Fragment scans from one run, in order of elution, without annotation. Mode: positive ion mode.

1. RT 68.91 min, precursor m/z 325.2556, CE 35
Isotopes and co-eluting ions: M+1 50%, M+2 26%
ms2 = [(108.9727,14),(143.0889,17),(144.9248,12),(157.0535,14),(171.0735,19),(182.8317,23),(211.0360,15),(212.0807,25),(213.0717,38),(237.2137,12),(241.1175,15),(247.2758,70),(251.2120,13),(268.1226,301),(269.1622,1000),(279.2909,19),(289.3102,22),(307.1891,217)]

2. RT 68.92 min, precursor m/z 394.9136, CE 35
ms2 = [(122.8577,11),(173.1843,12),(219.2115,12),(223.0117,25),(297.3156,14),(307.0387,22),(318.1765,12),(335.1333,30),(337.2991,17),(348.4033,29),(349.4264,22),(353.1393,13),(358.3273,17),(365.2975,22),(376.3568,203),(377.3161,1000),(381.9115,17),(386.2325,21)]

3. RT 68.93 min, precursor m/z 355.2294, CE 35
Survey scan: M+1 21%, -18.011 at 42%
ms2 = [(149.0870,12),(175.0885,14),(213.1035,17),(227.0019,18),(245.2254,64),(263.2565,36),(283.1411,26),(285.0757,15),(296.3065,32),(303.3058,14),(311.1207,23),(312.9488,23),(316.0647,67),(321.3504,71),(332.7122,13),(336.1813,19),(339.3065,1000),(348.2003,20)]

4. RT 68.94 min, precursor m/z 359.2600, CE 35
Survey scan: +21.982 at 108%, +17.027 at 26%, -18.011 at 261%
ms2 = [(134.0517,15),(203.1567,26),(247.0979,26),(251.2233,44),(265.1740,14),(275.1450,19),(296.3668,23),(301.9525,18),(313.2849,29),(314.7365,32),(317.8831,38),(321.2724,15),(323.0811,115),(326.6509,28),(330.3503,27),(341.2809,1000),(342.2920,20),(347.0403,14)]

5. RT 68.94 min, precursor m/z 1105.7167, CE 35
ms2 = [(977.4436,1000),(1023.2388,307),(1030.4061,823),(1033.8960,92),(1078.4255,529),(1081.9700,281),(1082.7219,125),(1087.0215,245),(1088.3508,313)]

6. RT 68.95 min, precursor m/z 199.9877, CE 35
ms2 = [(82.0977,11),(82.9842,26),(84.0296,18),(93.0180,10),(95.1054,15),(96.0384,16),(97.0040,34),(98.0425,22),(100.1170,14),(108.0944,23),(111.1391,21),(112.0300,25),(128.1057,14),(129.1263,11),(158.8601,1000),(171.0415,10),(182.1610,30),(185.0354,13)]

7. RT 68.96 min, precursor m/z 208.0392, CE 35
ms2 = [(90.1077,34),(107.9748,18),(132.8435,45),(134.0314,126),(135.9592,22),(138.0736,188),(149.0178,28),(151.0657,41),(152.1915,187),(162.1900,36),(164.0048,33),(166.9496,1000),(180.1069,18),(184.9860,94),(187.9331,27),(190.1690,118),(190.9525,22),(193.0383,38)]

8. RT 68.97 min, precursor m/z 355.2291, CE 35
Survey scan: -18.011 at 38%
ms2 = [(131.0578,12),(173.0439,16),(180.9619,11),(197.1660,14),(225.1296,13),(250.1435,11),(253.0877,13),(266.8667,63),(273.0480,13),(294.2255,17),(309.2618,22),(312.1326,14),(313.7941,378),(314.8495,14),(319.1645,37),(326.3897,363),(337.3741,1000),(340.2952,11)]

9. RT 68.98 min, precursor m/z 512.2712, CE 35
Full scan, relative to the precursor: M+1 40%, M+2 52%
ms2 = [(287.1859,155),(302.2059,145),(325.1866,121),(360.2491,152),(363.8760,129),(389.2920,137),(412.1249,274),(421.1732,125),(432.8534,186),(449.4297,259),(466.2021,272),(468.1524,202),(470.6563,232),(471.3043,191),(475.9318,148),(493.9470,1000),(501.1063,215),(503.4837,353)]

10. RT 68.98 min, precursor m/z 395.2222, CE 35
ms2 = [(193.0467,10),(205.2222,11),(229.2121,10),(237.1410,22),(241.1294,11),(250.2902,12),(251.1764,19),(267.0927,26),(294.3114,16),(335.2354,25),(348.1455,10),(354.3438,20),(356.8917,13),(366.9993,12),(375.1638,21),(377.3528,1000),(378.4101,16),(386.9480,11)]

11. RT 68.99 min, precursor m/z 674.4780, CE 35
ms2 = [(265.0496,200),(310.2346,295),(347.9963,125),(472.0297,201),(502.9371,142),(510.3477,156),(628.1132,1000),(629.1298,234),(631.0546,145),(631.7766,450),(632.4170,303),(636.8001,219),(642.5051,138),(647.7869,565),(656.2289,892),(657.0068,939),(657.7083,189),(664.6873,849)]

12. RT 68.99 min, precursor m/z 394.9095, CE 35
ms2 = [(163.1518,13),(197.1440,13),(203.0717,13),(223.1229,22),(278.3225,15),(281.0063,13),(282.2034,20),(293.0441,10),(301.2941,13),(307.2620,14),(334.3425,12),(341.4149,11),(358.2838,14),(359.3641,32),(373.8855,21),(376.2530,214),(377.3964,1000),(386.3104,34)]

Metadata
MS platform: LTQ-FT (Thermo Fisher Scientific)
This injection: blank injection
Title: LC-MS analysis of parsley
